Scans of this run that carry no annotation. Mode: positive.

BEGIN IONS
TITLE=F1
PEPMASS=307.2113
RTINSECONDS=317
89.0567 10
106.0646 10
107.0657 19
116.9902 10
118.8819 6
121.0154 12
122.9930 17
127.0739 12
133.0811 9
137.0111 14
152.9991 19
155.0179 65
157.0125 9
171.0141 100
173.0288 13
189.0250 12
223.1181 57
235.1451 6
239.1084 54
240.1093 22
245.1413 4
255.0645 15
259.2387 6
287.2446 16
305.1547 62
305.2519 29
307.2133 100
END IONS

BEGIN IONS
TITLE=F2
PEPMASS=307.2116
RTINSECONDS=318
121.0122 6
128.0616 9
137.0136 12
137.1338 7
138.9813 8
143.0864 7
149.0452 5
153.0003 7
155.0210 39
155.1091 3
156.9961 5
171.0130 100
172.0131 22
189.0273 5
212.0418 11
223.1118 47
224.1163 5
232.0889 8
236.8791 7
239.1120 29
287.7995 8
301.0386 4
305.1573 11
305.2482 10
305.3007 5
307.2091 44
END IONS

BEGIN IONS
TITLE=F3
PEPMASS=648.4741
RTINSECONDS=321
77.0584 4
99.0793 13
108.0849 4
115.0747 10
117.0896 100
118.0953 8
135.1014 6
137.1080 4
146.1116 9
157.1184 4
175.1321 51
176.1361 6
204.1499 5
233.1731 26
234.1765 7
291.2152 6
END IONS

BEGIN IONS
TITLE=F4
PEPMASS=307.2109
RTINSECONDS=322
102.0180 3
118.9976 4
121.0108 5
137.0083 7
138.0054 3
139.0228 5
153.0013 11
155.0176 29
156.0204 10
171.0134 93
172.0123 12
213.0542 3
221.1002 3
223.1172 56
224.1205 13
239.1122 42
240.1174 9
241.1113 5
305.1550 10
305.2458 15
305.3084 4
307.2103 100
END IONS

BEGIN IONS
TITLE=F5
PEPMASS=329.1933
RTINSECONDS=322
88.0775 5
95.0158 5
109.0979 5
119.0003 6
121.0114 5
137.0063 16
149.0622 6
153.0006 8
154.0115 5
155.0185 58
156.9962 14
161.0419 7
171.0129 100
171.0643 7
172.0198 13
173.0070 5
175.1126 5
221.1035 9
223.1161 39
239.1124 41
257.9218 5
286.3578 5
307.2122 92
308.2175 10
313.1768 6
327.2216 6
327.2598 9
327.3032 6
END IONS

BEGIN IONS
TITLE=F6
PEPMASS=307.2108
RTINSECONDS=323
75.0255 2
85.0990 4
95.0837 3
99.1159 2
107.0694 8
123.0590 2
129.1247 2
137.0058 7
138.0089 4
149.0249 6
153.0025 16
155.0168 24
156.0196 6
156.9949 5
171.0132 66
172.0125 10
172.0577 2
172.9914 2
189.0208 5
223.1160 54
224.1194 6
239.1126 44
240.1116 8
246.1345 2
265.1369 2
305.1539 12
305.2433 10
307.2111 100
END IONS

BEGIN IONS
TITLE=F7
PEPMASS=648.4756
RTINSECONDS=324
99.0799 11
108.0855 15
115.0735 14
117.0900 100
118.0936 11
135.0999 6
137.1051 5
146.1125 13
157.1227 3
175.1321 54
176.1334 4
233.1726 27
291.2159 7
349.2585 3
END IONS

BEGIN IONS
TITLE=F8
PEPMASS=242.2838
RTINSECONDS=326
113.1289 5
119.0630 8
128.0458 5
162.1301 5
180.0891 4
205.1970 8
219.8931 5
225.1484 5
242.2808 100
END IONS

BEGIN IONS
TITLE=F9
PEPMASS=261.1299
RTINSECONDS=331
84.9578 8
85.1023 8
88.0445 7
91.0534 6
133.0845 6
233.0076 5
246.2026 7
259.1105 8
261.1306 100
END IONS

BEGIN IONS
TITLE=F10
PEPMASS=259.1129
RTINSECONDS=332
116.1012 5
121.1048 4
159.0820 6
171.9742 5
217.1422 7
225.8835 6
233.9557 8
240.2238 4
240.2671 3
257.1856 6
257.2653 4
259.1143 100
END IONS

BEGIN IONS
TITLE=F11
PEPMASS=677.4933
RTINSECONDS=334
77.0577 3
87.0435 4
99.0792 12
101.0950 7
108.0850 12
115.0752 9
117.0903 100
118.0921 7
135.1006 7
137.1058 5
146.1117 15
157.1205 6
166.1269 6
175.1315 65
176.1360 4
204.1511 3
233.1736 30
234.1771 3
242.2845 9
291.2178 7
349.2631 4
675.4642 4
END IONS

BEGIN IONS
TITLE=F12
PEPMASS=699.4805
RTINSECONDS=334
81.0303 3
117.0898 8
157.1137 1
175.1304 3
176.1348 1
186.1229 6
215.1417 5
233.1815 3
242.2828 4
244.1768 2
245.1747 1
291.2187 2
389.2564 1
497.3957 1
651.8647 1
661.4530 1
691.4890 1
696.4715 2
699.4772 100
END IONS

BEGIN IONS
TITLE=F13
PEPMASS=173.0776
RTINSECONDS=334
128.1066 8
131.0863 7
132.0014 10
173.0760 100
END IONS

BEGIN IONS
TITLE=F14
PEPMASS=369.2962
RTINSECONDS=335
83.0062 5
84.0456 6
101.0588 5
111.0424 11
119.0400 4
129.0527 14
131.0793 3
147.0624 6
172.9538 3
179.1757 3
215.1753 3
243.2186 4
253.1746 4
281.1389 2
303.2665 3
305.2772 2
324.3235 13
325.3214 4
331.3333 4
333.2773 2
338.8422 2
351.2196 3
354.1793 3
354.3572 3
367.1541 3
367.2480 5
369.2976 100
END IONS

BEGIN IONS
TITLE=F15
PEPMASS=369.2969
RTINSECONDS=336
88.0720 2
105.0612 2
111.0496 3
114.0882 5
129.0533 2
130.0603 1
132.1102 2
139.1478 2
143.0693 2
147.0643 9
149.1212 2
161.1199 2
161.1380 2
166.0943 2
173.0816 2
213.1607 1
214.9958 2
285.2205 2
293.2940 2
296.1402 2
301.0395 2
324.3277 13
325.3223 2
333.2814 2
333.3134 2
350.3371 2
367.2108 3
369.2989 100
END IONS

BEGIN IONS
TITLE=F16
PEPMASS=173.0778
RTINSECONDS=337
127.1114 10
140.9510 5
173.0741 100
END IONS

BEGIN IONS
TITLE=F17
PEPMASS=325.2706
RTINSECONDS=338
89.0574 3
98.9848 9
113.1264 7
121.1008 8
174.9925 7
225.0376 5
231.8825 10
256.2045 7
279.9133 9
282.2795 9
323.2984 11
325.2690 100
END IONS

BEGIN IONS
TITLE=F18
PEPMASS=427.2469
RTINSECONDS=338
111.0438 6
119.0891 10
133.0610 7
142.0776 8
147.0894 10
172.1415 8
179.0684 7
223.2076 7
287.2729 10
301.1425 16
307.2614 8
324.3213 6
325.3419 7
333.1641 6
351.3176 7
363.3686 10
367.2129 6
381.2083 10
386.3641 6
387.3518 5
389.2822 7
396.2915 9
408.3434 5
413.2737 9
425.2487 7
425.2892 13
427.2481 100
END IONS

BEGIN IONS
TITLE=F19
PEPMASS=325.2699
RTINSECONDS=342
77.0061 5
81.0678 4
83.0463 5
87.0405 5
88.0072 6
95.0852 4
97.1012 4
101.0607 4
109.1048 3
115.0680 6
239.1975 4
245.9514 2
246.9189 2
256.8848 2
267.2598 4
282.3116 4
283.2133 4
305.2811 3
322.9477 2
325.2722 100
END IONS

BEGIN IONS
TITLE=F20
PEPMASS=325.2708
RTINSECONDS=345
81.0697 7
83.0851 4
87.0441 5
97.1022 4
111.0802 3
111.1183 3
123.1166 4
131.0848 6
155.1684 4
173.0973 6
175.1450 4
181.1558 4
191.1645 3
232.8538 3
233.2657 2
248.8457 5
261.0821 4
270.0905 4
271.2207 5
291.2710 5
305.2401 3
306.2893 6
323.1989 3
323.2563 5
323.3364 2
325.2719 100
END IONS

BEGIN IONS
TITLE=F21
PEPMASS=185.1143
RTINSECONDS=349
114.1221 4
185.1158 100
END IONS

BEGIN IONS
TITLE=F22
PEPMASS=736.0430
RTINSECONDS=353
77.0585 5
99.0789 12
101.0955 8
108.0859 6
115.0747 9
117.0899 100
118.0930 6
135.1002 6
137.1059 9
146.1103 14
175.1317 58
176.1374 7
204.1539 8
233.1748 21
291.2164 10
END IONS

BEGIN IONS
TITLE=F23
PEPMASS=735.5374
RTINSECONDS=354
87.0433 4
99.0800 14
101.0940 4
108.0855 11
115.0749 10
117.0898 100
118.0940 8
135.0996 7
137.1054 6
146.1115 13
157.1201 4
175.1315 72
176.1352 5
204.1549 8
233.1756 35
242.2876 3
291.2169 9
309.2262 4
END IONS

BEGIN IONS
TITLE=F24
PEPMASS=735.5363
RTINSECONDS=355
77.0592 5
87.0433 4
99.0795 10
101.0949 5
108.0857 8
115.0752 14
117.0898 100
118.0938 8
135.0999 6
137.1067 7
146.1106 13
157.1205 3
166.1265 5
175.1320 74
176.1357 6
204.1539 7
233.1733 29
234.1779 3
251.1838 4
291.2165 8
349.2580 5
END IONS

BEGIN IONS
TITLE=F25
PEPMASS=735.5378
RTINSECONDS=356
87.0442 6
99.0797 11
101.0945 6
108.0857 8
115.0742 16
117.0901 100
118.0938 8
135.0992 6
137.1046 7
146.1125 13
157.1209 7
166.1260 6
175.1320 55
176.1354 7
204.1536 10
233.1739 29
291.2160 10
END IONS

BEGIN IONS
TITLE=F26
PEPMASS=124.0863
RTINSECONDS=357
83.0623 13
107.0592 13
124.0850 100
END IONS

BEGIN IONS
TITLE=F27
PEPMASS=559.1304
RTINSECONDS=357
99.0803 7
117.0901 13
133.0880 7
151.1091 8
166.0912 9
167.0723 6
170.0664 7
187.1049 6
224.0623 6
225.0542 7
226.0641 6
227.0443 19
253.2010 9
270.2089 6
285.0099 8
301.9971 6
307.1826 11
311.2838 6
317.0597 6
355.0647 10
357.0671 13
373.0993 15
411.3087 6
421.1488 6
556.3364 9
556.5211 10
557.4141 6
559.1300 100
END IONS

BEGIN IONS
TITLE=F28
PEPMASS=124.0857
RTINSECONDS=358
123.0916 14
123.7346 13
124.0859 100
124.2516 5
124.3506 7
END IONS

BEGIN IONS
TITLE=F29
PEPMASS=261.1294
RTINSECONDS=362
129.0496 5
151.1061 4
177.1208 2
191.1763 5
203.1765 3
259.2140 5
261.1285 100
END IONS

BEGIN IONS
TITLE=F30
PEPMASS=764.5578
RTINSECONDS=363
87.0434 3
99.0792 8
101.0950 4
108.0847 7
115.0737 11
117.0900 100
118.0934 6
135.1033 5
146.1099 10
175.1321 54
204.1532 7
233.1739 27
291.2157 10
349.2602 4
END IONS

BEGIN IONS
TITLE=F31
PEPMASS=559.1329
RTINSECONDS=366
81.0289 11
117.0902 15
125.1345 13
212.9824 10
225.0435 20
226.0429 18
226.9534 11
246.1722 10
276.2742 12
284.2853 11
285.0089 12
299.0570 21
306.3144 12
355.0713 10
357.0653 23
358.0646 17
371.3299 16
372.0984 18
373.0931 15
374.1002 11
528.6739 11
530.7633 13
531.7469 12
545.8315 11
555.5330 13
556.5289 26
557.4954 15
559.1286 100
END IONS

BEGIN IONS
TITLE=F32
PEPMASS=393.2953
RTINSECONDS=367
95.0843 7
106.0733 5
107.0885 9
113.0952 14
121.0635 6
121.1022 7
141.0651 7
149.0212 8
151.1118 8
181.1221 8
199.9960 7
227.2036 11
250.2295 5
251.0575 6
257.2238 7
258.0420 5
263.0810 6
264.1409 7
270.9189 7
291.1683 6
309.0945 6
331.1102 7
334.0757 5
335.1719 6
344.2614 5
389.1371 5
391.3217 15
393.2957 100
END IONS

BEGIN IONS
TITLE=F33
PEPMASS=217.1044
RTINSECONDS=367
187.1003 7
217.1027 100
END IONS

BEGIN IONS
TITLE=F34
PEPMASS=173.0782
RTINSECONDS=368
109.0976 14
158.9653 11
173.0778 100
END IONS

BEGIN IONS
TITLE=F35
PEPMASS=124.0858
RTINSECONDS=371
83.0603 8
84.0435 8
124.0855 100
END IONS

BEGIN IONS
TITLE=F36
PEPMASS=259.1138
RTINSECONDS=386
99.0784 7
109.1019 7
115.0551 9
123.0361 5
168.1428 9
213.1989 8
257.2608 11
257.3073 13
259.1139 100
END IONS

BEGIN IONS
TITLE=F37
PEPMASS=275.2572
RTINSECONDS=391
83.0844 81
83.1063 46
121.0988 37
135.1174 40
141.1226 60
152.1413 51
162.1397 39
171.1365 35
176.0574 58
177.1628 37
201.1605 61
215.1665 49
231.1030 63
256.1871 51
256.2576 60
257.2391 58
258.2422 100
273.1664 67
END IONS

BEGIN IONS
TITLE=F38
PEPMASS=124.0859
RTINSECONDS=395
122.9689 5
123.0558 6
123.0922 18
123.1158 5
123.9638 18
124.0420 7
124.0857 100
END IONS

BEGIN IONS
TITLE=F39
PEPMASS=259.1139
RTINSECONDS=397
97.0944 3
127.1080 9
147.0703 11
179.9727 7
230.2456 10
243.0811 9
259.1147 100
END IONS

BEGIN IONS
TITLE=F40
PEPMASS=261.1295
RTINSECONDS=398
123.0430 8
149.0681 5
179.1196 7
259.1128 16
261.1295 100
END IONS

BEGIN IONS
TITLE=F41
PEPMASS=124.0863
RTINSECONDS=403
123.0427 3
123.0831 2
123.1129 13
123.9613 28
124.0869 100
END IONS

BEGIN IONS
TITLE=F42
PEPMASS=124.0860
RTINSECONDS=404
123.0531 4
123.0828 14
124.0865 100
END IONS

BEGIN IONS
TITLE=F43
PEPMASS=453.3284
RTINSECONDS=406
107.0844 7
111.0411 8
114.0912 5
126.1050 7
163.0763 6
180.0752 6
187.0347 67
196.1280 5
198.0408 5
205.0461 12
228.0637 7
239.0420 9
249.8773 7
348.2995 5
385.2425 5
395.8131 5
406.4038 5
411.3079 6
412.2488 4
420.2235 5
434.3283 6
434.3998 12
436.3775 5
451.2267 4
451.3043 17
451.3678 8
451.4268 5
453.3315 100
END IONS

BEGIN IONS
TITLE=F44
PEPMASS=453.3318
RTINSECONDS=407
85.0988 3
90.0916 5
93.0724 4
97.0994 3
107.0845 7
116.9940 4
133.0492 3
144.0806 4
177.1527 4
184.1275 3
187.0355 83
188.0395 8
204.1284 6
205.0443 8
228.0563 3
229.1383 3
238.9915 3
339.2469 3
363.3304 3
434.3991 16
435.3744 6
435.4108 8
436.4032 4
448.4590 3
450.3709 3
451.2304 3
451.2744 7
453.3297 100
END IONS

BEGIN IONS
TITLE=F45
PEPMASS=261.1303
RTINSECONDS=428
129.0540 8
199.1644 6
200.1778 5
202.0773 6
239.8760 7
259.1129 14
261.1325 100
END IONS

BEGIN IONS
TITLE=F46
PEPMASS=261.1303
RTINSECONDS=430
148.0663 5
177.1256 6
259.1176 12
261.1308 100
END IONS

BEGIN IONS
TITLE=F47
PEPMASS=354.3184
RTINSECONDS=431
75.0261 16
77.0031 6
79.0203 20
83.0826 5
93.0358 12
95.0142 36
97.0322 7
107.0507 5
111.1150 5
117.0721 27
131.0889 24
132.0910 5
135.0818 12
139.1435 5
145.1036 5
147.0817 12
149.0988 12
163.1115 5
295.2781 6
313.2917 56
314.2968 9
331.3022 100
332.3093 25
337.3412 5
338.3374 5
349.3103 27
350.3111 9
354.3184 27
END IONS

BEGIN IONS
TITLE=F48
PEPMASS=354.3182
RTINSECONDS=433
75.0255 5
77.0028 6
79.0212 26
80.9969 4
83.0869 5
85.1026 5
93.0360 6
95.0154 22
97.0313 5
113.0262 11
117.0723 16
121.0656 10
127.0950 4
131.0884 23
135.0817 7
147.0835 7
149.0977 25
181.2000 4
295.2876 4
313.2929 43
314.2930 23
315.2947 7
331.3011 100
332.3003 22
335.2960 6
338.3400 5
349.3102 19
354.3192 26
END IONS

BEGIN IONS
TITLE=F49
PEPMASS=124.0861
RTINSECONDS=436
122.9691 11
123.0861 26
123.9640 47
124.0859 100
END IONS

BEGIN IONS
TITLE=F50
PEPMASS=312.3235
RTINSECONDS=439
84.0800 5
85.0999 5
99.0819 5
102.0890 4
109.1010 3
114.0919 5
130.1193 5
207.2107 5
237.1065 5
296.3284 4
300.1399 2
310.2759 3
310.3121 3
312.3243 100
END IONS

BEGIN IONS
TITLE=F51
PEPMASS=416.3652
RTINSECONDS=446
97.1003 3
107.0482 4
122.0709 3
123.0781 16
137.0599 9
150.0660 11
151.0743 100
152.0830 13
163.0762 4
165.0919 4
173.0958 3
176.0765 4
177.0894 15
178.0934 7
191.1044 12
192.1083 7
205.1207 6
221.1633 3
249.0732 5
332.1904 3
414.3189 3
416.3647 75
END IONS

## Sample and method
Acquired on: maXis
Run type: blank
Project: AMG 500 09202016
Accession: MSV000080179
